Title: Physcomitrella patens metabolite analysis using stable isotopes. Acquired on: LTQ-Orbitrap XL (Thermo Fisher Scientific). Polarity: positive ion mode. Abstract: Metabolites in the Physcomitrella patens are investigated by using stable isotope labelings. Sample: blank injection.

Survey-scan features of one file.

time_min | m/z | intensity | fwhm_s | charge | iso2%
7.18 | 172.977 | 3.7e5 | 35 | 1 | -
7.18 | 149.003 | 2.4e4 | 22 | - | -
7.18 | 190.029 | 2.2e4 | 25 | - | -
7.22 | 195.026 | 3.1e4 | 38 | - | -
7.22 | 163.977 | 3.1e4 | 27 | - | -
7.26 | 279.159 | 4.0e4 | 889 | 1 | -
7.31 | 195.088 | 6.8e5 | 15 | - | -
7.35 | 132.958 | 3.3e4 | 43 | - | -
7.39 | 154.119 | 2.0e5 | 10 | - | -
7.39 | 273.077 | 5.1e4 | 30 | - | -
7.51 | 141.959 | 2.7e5 | 10 | - | -
7.51 | 241.050 | 7.9e4 | 45 | - | -
7.51 | 173.985 | 2.9e4 | 40 | - | -
7.51 | 532.295 | 2.4e4 | 111 | - | -
7.51 | 552.111 | 1.9e4 | 185 | - | -
7.56 | 154.119 | 2.4e5 | 10 | - | -
7.56 | 235.153 | 7.0e4 | 206 | 1 | -
7.56 | 775.421 | 6.2e4 | 95 | 1 | -
7.56 | 424.241 | 3.4e4 | 121 | 1 | 57
7.56 | 259.061 | 3.0e4 | 43 | - | -
7.56 | 316.188 | 2.8e4 | 144 | 1 | 70
7.60 | 451.260 | 5.0e4 | 206 | - | -
7.60 | 219.001 | 2.0e4 | 33 | - | -
7.60 | 270.004 | 2.0e4 | 43 | - | -
7.64 | 154.119 | 2.3e5 | 10 | - | -
7.64 | 559.314 | 3.4e4 | 204 | - | -
7.68 | 694.387 | 3.5e4 | 170 | - | -
7.68 | 667.368 | 2.5e4 | 121 | 1 | -
7.68 | 237.150 | 2.4e4 | 64 | - | -
7.68 | 345.204 | 1.9e4 | 211 | - | -
7.77 | 279.004 | 1.1e5 | 393 | - | -
7.77 | 586.333 | 4.3e4 | 206 | - | -
7.77 | 237.977 | 3.1e4 | 279 | - | -
7.77 | 176.032 | 2.0e4 | 152 | - | -
7.81 | 141.959 | 2.5e5 | 18 | - | -
7.81 | 171.149 | 1.5e5 | 15 | - | -
7.81 | 802.440 | 1.0e5 | 139 | - | -
7.85 | 249.970 | 3.7e4 | 469 | - | -
7.90 | 304.892 | 2.4e4 | 245 | - | -
8.20 | 186.956 | 1.1e5 | 44 | - | -
